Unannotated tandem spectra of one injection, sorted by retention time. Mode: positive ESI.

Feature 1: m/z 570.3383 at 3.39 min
m_z = [104.078,184.053,185.058,202.081,412.203,452.236,534.316,552.329,553.329,570.340]
height = [330,999,75,66,92,51,81,103,53,161]

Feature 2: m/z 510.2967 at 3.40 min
m_z = [168.037,169.045,183.062,184.070,185.075,186.084,466.357,495.271,508.279,510.296]
height = [458,703,439,618,180,96,105,287,140,999]

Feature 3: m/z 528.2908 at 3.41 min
m_z = [127.007,168.037,184.071,185.078,186.084,187.085,229.126,230.079,481.322,526.293]
height = [417,153,157,999,665,286,176,216,206,185]

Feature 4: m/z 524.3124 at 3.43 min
m_z = [127.006,184.069,185.078,186.085,200.066,230.079,403.234,421.246,480.322,522.319]
height = [404,106,999,635,250,415,115,106,190,98]

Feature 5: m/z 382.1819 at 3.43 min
m_z = [127.006,183.062,184.069,185.078,186.085,199.093,215.100,222.132,268.140,380.271]
height = [237,268,508,715,575,168,211,418,999,599]

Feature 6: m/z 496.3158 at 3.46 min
m_z = [127.007,168.037,169.046,183.062,184.068,185.077,479.281,493.266,494.298,496.315]
height = [170,524,674,699,341,254,295,495,586,999]

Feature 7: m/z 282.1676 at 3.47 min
m_z = [96.014,113.043,125.045,126.101,127.085,139.025,151.026,168.055,239.159,265.139]
height = [137,83,638,74,72,999,314,581,288,75]

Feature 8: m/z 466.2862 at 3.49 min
m_z = [110.043,156.054,168.037,183.062,184.064,300.104,418.265,420.278,464.271,466.287]
height = [370,302,807,745,104,175,187,396,250,999]

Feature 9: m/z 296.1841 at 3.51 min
m_z = [82.031,109.048,127.006,139.063,153.043,165.044,168.038,182.072,228.106,276.114]
height = [190,186,264,787,309,999,461,582,193,258]

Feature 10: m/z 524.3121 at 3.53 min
m_z = [127.006,185.078,186.085,209.093,230.079,403.234,421.246,422.248,480.321,481.324]
height = [308,730,363,173,206,321,775,220,999,351]

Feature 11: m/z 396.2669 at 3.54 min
m_z = [96.051,182.134,185.078,186.085,226.126,232.094,234.131,363.209,394.259,396.267]
height = [251,287,294,208,645,200,274,222,223,999]

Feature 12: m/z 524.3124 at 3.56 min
m_z = [127.006,185.078,186.085,209.092,230.079,403.234,421.245,422.249,480.321,481.324]
height = [313,413,217,250,143,363,999,325,905,291]

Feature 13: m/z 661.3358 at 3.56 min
m_z = [146.036,208.126,236.123,237.126,245.112,261.109,282.099,337.192,381.183,661.335]
height = [171,478,999,135,140,108,81,310,223,806]

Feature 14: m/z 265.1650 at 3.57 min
m_z = [93.039,105.041,124.990,127.006,149.072,152.988,171.001,186.086,209.095,221.094]
height = [116,135,140,999,181,232,351,231,140,195]

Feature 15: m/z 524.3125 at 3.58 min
m_z = [127.006,145.019,209.092,403.235,404.238,421.246,422.248,423.247,480.321,481.324]
height = [218,79,299,314,86,999,277,77,678,212]

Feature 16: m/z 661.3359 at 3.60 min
m_z = [146.036,185.074,186.086,188.081,208.125,236.123,337.192,381.184,659.373,661.337]
height = [336,331,526,287,533,732,370,288,283,999]

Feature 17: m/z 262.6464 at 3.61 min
m_z = [95.055,125.998,127.006,152.988,158.074,171.001,185.078,186.085,221.092,230.078]
height = [94,89,999,145,118,348,189,654,83,255]

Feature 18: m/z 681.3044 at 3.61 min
m_z = [146.035,217.079,256.130,282.099,284.126,285.130,385.194,429.187,636.248,681.305]
height = [201,112,615,169,999,189,169,121,108,562]

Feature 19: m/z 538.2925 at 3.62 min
m_z = [127.006,145.018,209.096,435.225,436.228,437.233,451.221,494.301,495.304,496.310]
height = [158,133,64,999,283,117,71,803,282,124]

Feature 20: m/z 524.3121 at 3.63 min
m_z = [127.006,185.078,249.090,403.234,421.246,422.249,423.247,480.321,481.325,482.324]
height = [104,75,30,76,999,291,74,473,143,43]

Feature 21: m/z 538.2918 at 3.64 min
m_z = [127.006,145.019,185.077,435.225,436.229,437.236,492.286,494.300,495.304,496.312]
height = [181,158,123,999,308,108,83,881,323,160]

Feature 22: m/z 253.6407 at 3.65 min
m_z = [105.042,123.053,127.006,137.035,168.038,183.060,184.070,186.085,209.100,237.085]
height = [266,192,999,170,216,178,191,301,360,277]

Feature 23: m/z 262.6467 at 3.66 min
m_z = [127.006,158.073,165.026,171.001,185.078,186.086,228.158,230.078,260.187,261.128]
height = [999,202,122,294,113,504,245,231,256,115]

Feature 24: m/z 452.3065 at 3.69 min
m_z = [83.054,110.043,111.049,112.059,156.054,157.058,406.300,407.302,408.312,452.307]
height = [40,487,56,36,439,46,376,106,54,999]

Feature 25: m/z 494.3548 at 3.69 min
m_z = [95.030,113.043,220.072,376.161,391.288,392.291,450.363,451.367,477.261,492.286]
height = [187,288,151,171,999,268,704,214,294,587]

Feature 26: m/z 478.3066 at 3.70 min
m_z = [168.037,169.045,182.071,183.062,184.069,185.076,463.285,476.281,476.340,478.309]
height = [326,367,120,999,442,115,77,54,72,388]

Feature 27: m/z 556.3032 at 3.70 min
m_z = [95.030,154.111,198.104,201.074,371.262,494.301,512.312,513.315,514.314,556.303]
height = [180,698,208,106,144,227,999,341,98,327]

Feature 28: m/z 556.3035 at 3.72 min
m_z = [95.030,154.110,185.077,198.104,451.257,494.300,510.328,512.312,513.315,556.303]
height = [197,656,204,999,223,152,242,842,322,317]

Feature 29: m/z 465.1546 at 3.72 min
m_z = [127.007,156.053,168.037,183.062,184.063,185.077,300.105,462.327,463.253,465.155]
height = [93,83,427,999,107,86,197,65,113,227]

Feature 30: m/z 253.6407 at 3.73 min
m_z = [127.006,133.076,135.055,169.044,184.069,186.084,191.124,195.118,230.079,237.132]
height = [999,182,195,213,187,570,250,207,186,300]

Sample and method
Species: Ampulloclitocybe clavipes
Acquired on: impact HD
Study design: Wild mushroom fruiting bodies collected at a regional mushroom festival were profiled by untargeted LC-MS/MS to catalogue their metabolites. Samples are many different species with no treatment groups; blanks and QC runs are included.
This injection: extract: methanol; setting: wild collected, mushroom festival, rural; material: mushroom fruiting body tissue
Study: Mount Pisgah Mushrooms 2019 Samples
